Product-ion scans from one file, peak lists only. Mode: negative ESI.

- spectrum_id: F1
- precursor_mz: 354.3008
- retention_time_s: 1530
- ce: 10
Peak m/z;rel_int
112.9852;1
116.0712;1
354.3007;100
$$$$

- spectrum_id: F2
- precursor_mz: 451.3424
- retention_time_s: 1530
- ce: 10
Peak m/z;rel_int
450.3300;2
450.3665;1
451.3421;100
$$$$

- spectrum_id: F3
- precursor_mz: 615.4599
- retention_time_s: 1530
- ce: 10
Peak m/z;rel_int
614.3919;1
614.4474;1
615.4594;100
$$$$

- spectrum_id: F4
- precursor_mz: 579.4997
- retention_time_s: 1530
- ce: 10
Peak m/z;rel_int
578.4862;34
579.2939;3
579.4296;23
579.4969;100
$$$$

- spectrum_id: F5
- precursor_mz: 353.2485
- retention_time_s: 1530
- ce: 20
Peak m/z;rel_int
353.2484;100
353.3028;2
$$$$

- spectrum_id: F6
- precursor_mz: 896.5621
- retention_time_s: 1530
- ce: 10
Peak m/z;rel_int
112.9850;100
$$$$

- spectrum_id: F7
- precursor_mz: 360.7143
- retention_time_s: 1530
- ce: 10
Peak m/z;rel_int
251.1285;2
265.1442;2
315.2538;1
317.1754;2
317.2844;1
343.1545;1
343.1910;1
360.7141;100
$$$$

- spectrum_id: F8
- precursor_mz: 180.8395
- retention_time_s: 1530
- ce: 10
Peak m/z;rel_int
92.9196;1
112.9852;5
136.9093;2
180.8389;100
$$$$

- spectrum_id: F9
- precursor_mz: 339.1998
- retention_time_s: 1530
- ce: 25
Peak m/z;rel_int
295.2642;3
321.2433;1
339.1996;100
$$$$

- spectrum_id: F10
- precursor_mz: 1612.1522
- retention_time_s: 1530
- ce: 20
Peak m/z;rel_int
112.9855;3
255.2328;30
279.2328;10
281.2484;4
303.2329;6
305.2485;100
306.2516;10
480.3089;7
766.5385;3
768.5534;89
769.5574;20
770.5675;3
828.5752;5
$$$$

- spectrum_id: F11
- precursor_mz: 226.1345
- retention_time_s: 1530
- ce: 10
Peak m/z;rel_int
225.0693;1
225.1133;1
225.2219;2
226.0073;1
226.1344;100
$$$$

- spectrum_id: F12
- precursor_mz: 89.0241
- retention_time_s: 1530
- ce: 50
Peak m/z;rel_int
60.0001;4
61.0078;100
71.0134;3
89.0238;4
$$$$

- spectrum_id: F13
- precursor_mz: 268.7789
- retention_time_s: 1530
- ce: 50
Peak m/z;rel_int
118.9924;2
126.9049;100
268.7786;12
$$$$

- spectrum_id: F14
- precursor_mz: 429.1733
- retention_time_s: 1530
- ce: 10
Peak m/z;rel_int
393.1523;1
411.1625;3
412.1648;1
429.1732;100
$$$$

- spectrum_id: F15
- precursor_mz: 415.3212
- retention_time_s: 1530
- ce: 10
Peak m/z;rel_int
371.3313;2
415.3209;100
$$$$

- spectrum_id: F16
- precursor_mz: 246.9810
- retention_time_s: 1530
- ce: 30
Peak m/z;rel_int
79.9569;2
118.9921;23
130.9921;100
131.9954;3
165.0917;2
166.0950;3
180.9890;25
246.9809;21
$$$$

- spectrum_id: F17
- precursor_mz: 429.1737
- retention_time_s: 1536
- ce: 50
Peak m/z;rel_int
82.9611;2
83.9310;6
84.9388;12
96.9602;2
99.9259;87
100.9048;3
100.9337;100
101.9338;7
115.9208;2
116.9286;71
117.9287;6
$$$$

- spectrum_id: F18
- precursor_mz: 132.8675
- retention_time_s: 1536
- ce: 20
Peak m/z;rel_int
132.0452;1
132.8675;100
132.8995;1
133.0655;4
$$$$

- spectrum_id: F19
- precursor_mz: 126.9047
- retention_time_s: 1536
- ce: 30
Peak m/z;rel_int
126.9047;100
$$$$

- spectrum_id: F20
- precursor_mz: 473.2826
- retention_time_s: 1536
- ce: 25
Peak m/z;rel_int
429.3367;1
473.2821;100
$$$$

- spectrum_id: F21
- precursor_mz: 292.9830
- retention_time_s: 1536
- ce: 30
Peak m/z;rel_int
57.9755;1
68.9956;2
78.9590;7
92.9956;14
96.9600;7
118.9922;1
130.9923;7
142.9923;18
143.9955;1
179.0710;1
197.0818;1
223.0606;1
242.9859;22
243.9892;1
251.1284;1
292.9828;100
$$$$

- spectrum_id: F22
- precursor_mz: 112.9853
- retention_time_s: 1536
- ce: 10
Peak m/z;rel_int
68.9955;100
112.9853;59
$$$$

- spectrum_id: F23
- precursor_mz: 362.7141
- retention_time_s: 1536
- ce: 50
Peak m/z;rel_int
126.9046;100
362.7141;23
$$$$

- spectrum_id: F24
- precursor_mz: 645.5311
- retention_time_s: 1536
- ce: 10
Peak m/z;rel_int
645.5305;100
$$$$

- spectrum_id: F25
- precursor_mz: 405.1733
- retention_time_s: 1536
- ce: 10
Peak m/z;rel_int
387.1630;1
405.1732;100
$$$$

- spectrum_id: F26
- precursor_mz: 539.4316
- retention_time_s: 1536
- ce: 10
Peak m/z;rel_int
480.3097;1
539.4304;100
$$$$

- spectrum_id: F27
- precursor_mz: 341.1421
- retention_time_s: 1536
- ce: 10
Peak m/z;rel_int
340.2030;8
340.2360;4
340.2573;1
340.2924;1
341.1421;100
341.1948;1
341.2455;1
341.2686;3
341.2854;1
341.3055;3
$$$$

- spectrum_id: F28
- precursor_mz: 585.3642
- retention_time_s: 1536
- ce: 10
Peak m/z;rel_int
457.3173;1
585.3639;100
$$$$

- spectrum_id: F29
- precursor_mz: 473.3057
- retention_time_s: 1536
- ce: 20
Peak m/z;rel_int
152.9958;2
429.3373;1
429.3718;1
473.3065;100
$$$$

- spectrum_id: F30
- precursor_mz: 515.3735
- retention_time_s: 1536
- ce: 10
Peak m/z;rel_int
514.4091;2
515.3729;100
515.4091;1
$$$$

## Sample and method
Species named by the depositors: Homo sapiens
Dataset: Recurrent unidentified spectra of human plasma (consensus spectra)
